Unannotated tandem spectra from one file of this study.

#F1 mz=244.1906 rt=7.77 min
Product m/z	Rel. Int.
90.977	50
158.964	5
221.175	63
222.178	5
226.180	77
227.183	11
228.196	100
229.199	14
244.191	63

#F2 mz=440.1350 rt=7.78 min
Product m/z	Rel. Int.
99.926	16
115.921	10
116.928	28
355.158	100
440.135	36

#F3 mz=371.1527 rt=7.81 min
Product m/z	Rel. Int.
99.926	5
115.921	32
116.929	2
354.151	1
371.153	100

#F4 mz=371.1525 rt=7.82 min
Product m/z	Rel. Int.
369.158	5
371.153	100

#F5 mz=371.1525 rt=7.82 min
Product m/z	Rel. Int.
99.926	6
115.921	35
116.928	2
354.150	1
371.153	100

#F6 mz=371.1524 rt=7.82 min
Product m/z	Rel. Int.
99.926	6
115.921	32
116.928	2
354.151	1
371.153	100

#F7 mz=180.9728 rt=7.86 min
Product m/z	Rel. Int.
112.986	100

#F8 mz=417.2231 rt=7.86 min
Product m/z	Rel. Int.
417.223	100

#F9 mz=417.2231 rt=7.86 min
Product m/z	Rel. Int.
112.986	54
281.249	44
349.236	100

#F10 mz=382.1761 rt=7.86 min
Product m/z	Rel. Int.
99.926	8
112.986	10
115.921	48
116.928	100
117.928	11
134.895	7
144.923	10
281.248	10
379.179	6
382.176	38

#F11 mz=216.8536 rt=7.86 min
Product m/z	Rel. Int.
216.854	100

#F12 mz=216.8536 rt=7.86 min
Product m/z	Rel. Int.
116.929	33
199.851	72
216.854	100

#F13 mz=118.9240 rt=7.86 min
Product m/z	Rel. Int.
101.924	9
118.925	100

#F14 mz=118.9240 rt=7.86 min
Product m/z	Rel. Int.
101.924	10
118.925	100

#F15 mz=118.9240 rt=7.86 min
Product m/z	Rel. Int.
101.924	11
118.925	100

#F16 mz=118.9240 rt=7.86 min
Product m/z	Rel. Int.
101.924	10
118.925	100

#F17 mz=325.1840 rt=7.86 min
Product m/z	Rel. Int.
183.012	4
304.983	5
325.184	100

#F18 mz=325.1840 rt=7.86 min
Product m/z	Rel. Int.
304.983	11
325.184	100

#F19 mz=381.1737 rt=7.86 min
Product m/z	Rel. Int.
99.926	20
115.921	13
116.929	33
381.174	100

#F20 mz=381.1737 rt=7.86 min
Product m/z	Rel. Int.
99.926	17
115.921	10
116.929	26
381.174	100

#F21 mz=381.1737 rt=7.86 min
Product m/z	Rel. Int.
99.926	16
115.921	11
116.929	25
381.174	100

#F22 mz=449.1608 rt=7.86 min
Product m/z	Rel. Int.
99.926	15
115.921	11
116.929	22
144.923	2
381.174	100
449.161	3

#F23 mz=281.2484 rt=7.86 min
Product m/z	Rel. Int.
113.926	3
114.934	5
115.921	47
116.928	100
117.929	12
118.924	2
118.927	3
194.906	4
248.960	2
281.248	10

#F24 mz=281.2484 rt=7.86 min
Product m/z	Rel. Int.
280.983	4
281.249	100

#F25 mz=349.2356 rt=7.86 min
Product m/z	Rel. Int.
281.249	100
305.285	7
349.236	95

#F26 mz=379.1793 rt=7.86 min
Product m/z	Rel. Int.
113.926	3
114.934	5
115.921	47
116.928	100
117.929	12
118.924	2
118.927	3
194.906	4
248.960	2
379.179	6

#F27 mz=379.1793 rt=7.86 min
Product m/z	Rel. Int.
97.931	17
113.926	11
114.934	27
367.179	1
379.180	100

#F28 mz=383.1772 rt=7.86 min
Product m/z	Rel. Int.
99.926	6
100.926	5
101.924	7
115.921	4
116.920	3
116.928	8
117.919	4
117.928	8
118.926	9
383.177	100

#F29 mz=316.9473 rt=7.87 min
Product m/z	Rel. Int.
112.986	100
180.973	13
248.960	5

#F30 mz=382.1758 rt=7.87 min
Product m/z	Rel. Int.
99.926	15
100.926	8
115.921	9
116.921	4
116.929	21
117.928	12
382.176	100
